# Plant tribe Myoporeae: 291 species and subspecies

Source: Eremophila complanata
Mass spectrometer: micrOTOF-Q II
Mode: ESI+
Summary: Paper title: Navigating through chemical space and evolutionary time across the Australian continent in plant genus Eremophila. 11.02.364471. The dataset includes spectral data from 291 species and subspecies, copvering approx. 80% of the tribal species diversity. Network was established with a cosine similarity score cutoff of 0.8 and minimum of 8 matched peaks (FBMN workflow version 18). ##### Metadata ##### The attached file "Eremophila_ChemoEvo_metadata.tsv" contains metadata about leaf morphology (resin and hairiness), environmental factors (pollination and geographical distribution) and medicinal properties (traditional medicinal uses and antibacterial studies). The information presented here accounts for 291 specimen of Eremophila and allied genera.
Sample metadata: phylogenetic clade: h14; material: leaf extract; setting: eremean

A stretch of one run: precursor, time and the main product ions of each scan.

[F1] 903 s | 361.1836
93.070; 4
109.098; 3
147.081; 3
173.097; 3
175.113; 3
177.052; 3
185.058; 3
187.076; 5
191.069; 14
201.091; 15
203.070; 5
205.089; 12
213.091; 19
214.092; 3
217.089; 5
219.102; 46
220.105; 7
227.111; 4
231.103; 13
233.117; 100
234.122; 15
245.119; 21
246.121; 6
259.133; 3
283.170; 9
311.163; 11
312.171; 3
329.170; 5

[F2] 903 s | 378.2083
177.058; 4
191.071; 8
201.093; 6
205.089; 8
207.088; 4
213.090; 7
215.153; 4
219.100; 36
220.106; 4
227.113; 3
231.053; 3
231.106; 8
233.117; 100
234.123; 13
245.118; 13
246.114; 4
259.127; 6
302.194; 5
311.164; 6
312.165; 3
376.252; 10

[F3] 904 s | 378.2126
109.104; 5
125.138; 4
187.068; 9
191.065; 9
201.083; 7
205.089; 6
213.093; 8
219.100; 36
220.107; 6
223.128; 5
231.106; 9
233.117; 100
233.189; 8
234.117; 19
235.130; 5
245.122; 9
246.174; 4
259.131; 7
283.175; 4
311.160; 6
315.198; 5
317.225; 4
329.179; 7

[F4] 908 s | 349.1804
67.055; 6
97.103; 5
163.042; 23
165.061; 7
171.130; 13
177.099; 5
181.044; 10
189.054; 16
193.121; 5
203.070; 100
205.082; 9
207.060; 7
207.101; 6
217.087; 6
219.061; 21
221.081; 59
229.085; 6
231.100; 6
315.198; 14
333.205; 6

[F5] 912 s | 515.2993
67.054; 14
81.070; 13
95.084; 9
107.083; 9
109.101; 14
121.099; 15
123.113; 11
131.086; 5
135.123; 10
137.131; 6
145.101; 6
149.132; 10
153.129; 5
159.119; 11
161.134; 9
163.150; 10
173.132; 10
177.161; 11
187.145; 11
243.207; 21
261.220; 100
262.227; 13
335.256; 12
336.271; 5
353.268; 27
354.265; 11
387.254; 5
449.302; 5

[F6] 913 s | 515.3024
81.068; 14
95.058; 7
95.087; 16
107.085; 11
109.100; 16
117.075; 7
119.082; 7
123.116; 23
133.101; 13
135.115; 17
137.133; 11
147.116; 6
149.132; 16
159.118; 11
161.130; 8
163.150; 14
173.134; 20
184.086; 9
187.148; 8
233.234; 8
243.210; 42
261.222; 100
262.224; 28
335.256; 9
336.277; 7
353.271; 29
354.272; 9
461.279; 7

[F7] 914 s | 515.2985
81.073; 9
95.088; 25
105.072; 7
109.103; 23
119.085; 8
121.100; 11
123.118; 19
125.102; 7
135.118; 10
145.104; 10
147.114; 9
149.132; 9
159.115; 11
161.138; 10
163.151; 12
173.134; 14
177.164; 9
184.076; 8
187.154; 9
243.206; 20
244.208; 7
261.223; 100
262.223; 29
335.251; 16
353.272; 25
354.283; 14
405.265; 7
431.333; 7

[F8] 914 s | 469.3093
137.098; 6
161.094; 5
168.104; 5
196.095; 5
261.180; 6
262.171; 7
285.236; 6
311.201; 13
323.197; 15
341.212; 14
342.215; 7
362.218; 6
391.293; 5
403.305; 28
404.287; 11
409.297; 10
415.316; 6
421.302; 16
422.304; 6
439.321; 100
440.325; 42
441.317; 6
451.322; 13
451.410; 7
452.345; 7

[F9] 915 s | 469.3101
109.101; 7
231.170; 5
239.170; 5
261.187; 14
265.174; 5
285.287; 7
311.203; 11
323.205; 9
341.210; 12
391.296; 13
403.295; 22
403.376; 6
404.313; 9
409.321; 8
421.305; 24
421.446; 5
422.302; 6
433.315; 9
439.321; 100
440.323; 33
441.322; 7
451.323; 15

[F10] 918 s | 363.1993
69.070; 6
109.101; 3
119.045; 3
147.078; 3
161.093; 4
173.056; 7
179.076; 3
181.047; 2
187.076; 26
188.081; 5
191.064; 6
205.088; 23
215.107; 2
219.067; 51
219.102; 100
220.102; 14
233.122; 13
234.114; 3
237.078; 12
238.105; 2
261.142; 2
262.145; 3
285.181; 11
286.187; 3
317.218; 4
327.191; 2
329.168; 4
331.193; 3

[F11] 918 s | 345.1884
95.083; 8
143.083; 6
147.106; 6
157.069; 5
159.082; 7
160.083; 8
165.050; 7
173.057; 9
173.098; 8
175.073; 7
175.114; 6
176.115; 7
179.068; 5
187.076; 94
188.081; 9
191.072; 7
201.089; 7
203.068; 17
205.081; 13
215.103; 6
219.099; 100
220.113; 9
229.071; 5
233.117; 9
285.184; 11
300.250; 5
301.183; 5
329.191; 5

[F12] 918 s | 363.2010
69.066; 3
161.093; 4
173.054; 3
175.113; 3
179.067; 4
187.076; 28
188.079; 3
191.066; 5
201.091; 2
205.086; 25
206.090; 7
215.108; 3
219.101; 100
219.213; 2
220.104; 15
221.100; 2
233.116; 9
234.118; 4
237.076; 8
248.129; 2
257.193; 3
261.145; 3
262.143; 3
285.189; 10
295.167; 2
313.180; 5
317.204; 5
329.180; 3

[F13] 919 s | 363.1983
69.068; 3
109.148; 2
131.093; 2
173.055; 3
173.087; 2
179.066; 2
187.076; 22
188.083; 4
191.071; 4
201.093; 2
205.088; 26
206.088; 4
215.114; 3
217.108; 2
219.064; 32
219.102; 100
220.104; 15
233.119; 7
237.076; 4
261.154; 2
285.187; 10
286.193; 3
295.170; 2
313.186; 3
314.165; 2
317.210; 3
317.253; 3
331.178; 2

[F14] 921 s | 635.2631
617.284; 100

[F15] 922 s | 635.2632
313.266; 80
564.393; 100
617.334; 80
619.379; 77

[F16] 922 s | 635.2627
456.218; 85
578.834; 100

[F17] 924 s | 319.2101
67.056; 2
71.082; 2
91.057; 2
95.085; 3
105.071; 2
117.071; 14
131.087; 9
143.088; 5
144.939; 2
145.103; 50
146.103; 7
146.135; 2
149.060; 2
157.067; 2
159.128; 3
161.063; 6
164.075; 2
171.081; 4
172.085; 2
173.098; 4
175.078; 14
185.095; 3
189.090; 100
190.095; 14
191.096; 2
199.145; 2
203.106; 13
204.112; 2

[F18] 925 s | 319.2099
71.085; 2
81.071; 2
83.084; 2
91.056; 4
105.072; 3
117.071; 14
118.074; 2
131.086; 8
133.064; 3
143.088; 2
145.100; 65
146.104; 9
149.073; 2
157.102; 2
159.116; 2
161.059; 8
162.074; 3
171.082; 7
173.098; 5
175.076; 16
177.089; 1
185.098; 3
189.092; 100
190.096; 14
191.102; 4
203.107; 11
204.110; 3
239.127; 1

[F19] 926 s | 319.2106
71.086; 2
91.053; 2
105.071; 4
117.071; 11
118.074; 2
131.083; 10
132.088; 1
133.064; 2
143.086; 2
145.102; 52
146.105; 7
149.060; 2
159.114; 3
161.060; 4
171.082; 7
173.095; 6
174.101; 1
175.076; 13
176.077; 1
185.099; 1
185.129; 2
189.091; 100
190.095; 15
199.149; 1
203.110; 9
204.117; 2

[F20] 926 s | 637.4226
145.100; 2
175.072; 3
189.092; 44
190.096; 5
203.105; 5
245.156; 1
301.216; 100
301.355; 1
302.221; 17
302.317; 1
303.223; 4
319.228; 33
320.229; 10
321.233; 1
635.274; 2

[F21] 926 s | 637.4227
145.101; 3
175.073; 3
189.090; 53
190.093; 5
203.107; 6
301.216; 100
302.219; 19
303.221; 2
319.226; 36
320.227; 9

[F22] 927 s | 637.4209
145.100; 1
175.074; 3
189.091; 43
190.093; 5
203.106; 4
245.158; 1
301.216; 100
302.219; 20
303.219; 2
319.227; 32
320.227; 7

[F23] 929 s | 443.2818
67.052; 23
69.034; 60
81.069; 32
83.051; 24
85.030; 26
87.044; 17
93.069; 15
95.085; 19
99.046; 20
107.083; 11
109.102; 24
111.046; 38
117.066; 10
119.087; 10
121.102; 17
123.116; 18
129.054; 100
130.058; 10
133.101; 13
135.117; 22
137.139; 9
147.065; 47
149.132; 19
165.076; 27
261.221; 49
262.227; 17
262.258; 11
279.238; 13

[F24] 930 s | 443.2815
67.053; 19
69.034; 84
81.071; 25
83.049; 30
85.029; 24
87.044; 30
91.054; 12
93.069; 12
95.085; 39
99.043; 23
109.099; 27
111.043; 36
121.103; 28
123.116; 16
129.055; 100
130.055; 12
131.086; 12
133.100; 12
135.116; 18
147.064; 61
147.113; 16
149.141; 20
165.075; 26
243.212; 19
261.222; 60
262.221; 20
279.231; 13
407.277; 12

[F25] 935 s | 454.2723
136.091; 6
217.131; 6
239.246; 7
257.229; 6
269.148; 7
273.167; 6
282.285; 15
313.272; 100
314.277; 27
323.113; 6

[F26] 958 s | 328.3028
62.059; 37
69.069; 8
71.083; 13
81.070; 11
83.086; 10
85.102; 9
95.085; 15
187.083; 8
310.926; 6
311.293; 100
312.296; 12

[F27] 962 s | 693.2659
563.190; 10
583.549; 11
589.812; 10
657.252; 14
675.279; 100
675.367; 33
676.277; 43
676.383; 20
677.306; 11

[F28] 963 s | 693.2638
545.108; 6
545.150; 16
546.150; 6
553.623; 6
657.281; 10
675.282; 100
675.500; 7
676.297; 39
676.456; 7
677.291; 8
678.293; 8

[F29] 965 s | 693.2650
165.048; 4
249.070; 4
383.071; 5
531.124; 6
545.155; 12
546.142; 4
584.744; 3
652.137; 4
657.279; 15
657.381; 5
658.272; 6
675.278; 100
676.279; 44
677.289; 9
679.695; 4

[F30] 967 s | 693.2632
383.071; 7
545.148; 14
563.146; 4
569.517; 3
593.047; 3
598.306; 3
634.419; 3
646.066; 4
657.256; 12
658.262; 5
675.280; 100
676.283; 49
677.278; 9
677.483; 4

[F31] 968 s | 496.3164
86.096; 10
104.107; 58
147.044; 11
184.074; 100
185.078; 9
258.142; 4
465.310; 5
478.316; 7

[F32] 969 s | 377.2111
159.087; 7
161.097; 9
165.058; 8
175.129; 6
187.077; 12
187.107; 11
189.126; 7
191.068; 19
191.109; 9
201.121; 9
205.088; 100
206.089; 11
215.142; 8
217.079; 15
219.102; 10
229.079; 13
229.161; 17
233.078; 7
235.095; 19
243.100; 6
243.132; 10
249.116; 12
257.187; 15
261.161; 13
291.163; 6
293.115; 6
299.200; 15
317.208; 6

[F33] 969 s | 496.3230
104.108; 80
105.109; 5
147.041; 8
184.073; 100
185.073; 9
258.109; 6
313.273; 5

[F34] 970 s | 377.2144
109.102; 4
147.076; 8
161.097; 12
175.072; 5
175.110; 4
187.071; 12
191.070; 17
201.085; 6
201.137; 5
205.085; 100
206.092; 11
215.102; 6
215.143; 15
217.086; 10
219.105; 8
229.087; 7
229.120; 6
229.159; 9
243.137; 8
243.175; 13
244.182; 5
249.110; 7
257.191; 7
262.108; 5
271.205; 10
299.200; 30
300.201; 11
302.184; 6

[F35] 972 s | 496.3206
86.094; 13
101.063; 3
104.107; 72
105.112; 4
184.073; 100
185.079; 9
221.063; 3
258.110; 3
259.106; 4
313.273; 4
323.152; 3
478.340; 5

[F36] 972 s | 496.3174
86.098; 4
104.108; 65
105.111; 5
184.073; 100
185.076; 5
258.104; 5
313.276; 4
313.328; 4
478.326; 6

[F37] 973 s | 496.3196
86.101; 3
104.106; 81
125.004; 3
184.074; 100
185.085; 10
314.315; 3
478.323; 6
478.385; 6
479.323; 3
480.364; 5

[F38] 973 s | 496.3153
86.098; 7
104.107; 85
105.107; 5
125.011; 4
184.074; 100
185.076; 8
240.105; 3
258.106; 4
258.137; 5
313.275; 3
478.322; 8
479.339; 3

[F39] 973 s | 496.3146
86.094; 8
104.107; 74
105.113; 11
121.100; 4
124.995; 3
184.073; 100
185.075; 10
185.124; 6
258.103; 8
313.281; 7
375.705; 4
478.330; 7

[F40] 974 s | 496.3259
86.101; 4
104.107; 75
105.112; 7
184.073; 100
185.083; 6
207.125; 4
258.109; 5
313.261; 6
478.330; 11

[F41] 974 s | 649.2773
648.335; 4
649.299; 100

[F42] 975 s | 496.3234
86.096; 4
104.107; 70
105.109; 7
184.075; 100
185.073; 5
258.111; 6
313.267; 8
446.296; 4
478.323; 6

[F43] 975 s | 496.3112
86.096; 14
104.107; 87
105.109; 6
184.075; 100
185.076; 6
258.106; 10
313.273; 4
373.192; 4
478.328; 9

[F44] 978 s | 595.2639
83.086; 5
93.067; 6
119.094; 5
123.144; 4
155.011; 18
221.146; 4
243.209; 5
261.038; 5
261.224; 5
317.049; 6
335.076; 7
335.260; 100
335.376; 7
336.087; 5
336.258; 31
337.254; 4
415.232; 6
484.557; 5

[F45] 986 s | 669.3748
123.125; 5
205.089; 7
391.110; 7
481.232; 14
482.227; 12
503.247; 25
504.255; 12
504.365; 12
505.249; 12
521.252; 100
522.248; 36
523.260; 25
523.327; 5
524.292; 6
535.277; 6
611.594; 5
615.352; 6
633.377; 63
634.378; 20
635.419; 10
651.381; 16
652.414; 14

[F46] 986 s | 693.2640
421.329; 14
657.286; 20
675.274; 100
676.300; 45

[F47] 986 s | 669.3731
325.069; 4
353.095; 3
379.108; 3
379.164; 3
388.104; 3
391.118; 9
437.185; 5
463.203; 3
481.230; 12
482.215; 6
503.242; 13
504.243; 6
505.274; 6
507.224; 3
521.254; 100
522.256; 40
523.263; 18
524.272; 10
615.354; 8
615.407; 7
616.380; 5
633.375; 46
634.376; 23
635.377; 5
635.477; 4
651.377; 20
652.363; 9
653.432; 4

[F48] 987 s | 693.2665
315.167; 17
545.131; 23
675.275; 100
676.281; 43

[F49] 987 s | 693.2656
269.148; 29
675.276; 100
676.279; 75
676.361; 32
691.392; 43

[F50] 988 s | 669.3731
353.114; 2
391.123; 7
393.137; 2
403.162; 3
463.209; 3
481.217; 13
482.224; 3
503.242; 16
504.248; 5
505.256; 5
506.266; 3
507.235; 3
521.250; 100
522.259; 27
523.265; 14
524.258; 3
535.274; 4
536.287; 2
577.407; 2
615.367; 7
616.385; 3
633.378; 54
634.382; 21
635.379; 6
635.436; 3
651.388; 11
652.382; 8
653.425; 2

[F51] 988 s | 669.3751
325.065; 2
353.100; 2
391.116; 8
392.122; 3
393.122; 2
455.200; 4
456.184; 2
463.217; 3
481.221; 12
482.231; 3
503.239; 19
504.243; 8
505.254; 5
506.260; 2
507.237; 4
521.253; 100
522.256; 31
523.261; 13
524.271; 3
535.252; 2
577.328; 2
615.366; 5
616.371; 3
633.378; 50
634.378; 22
635.383; 6
651.389; 17
652.387; 6
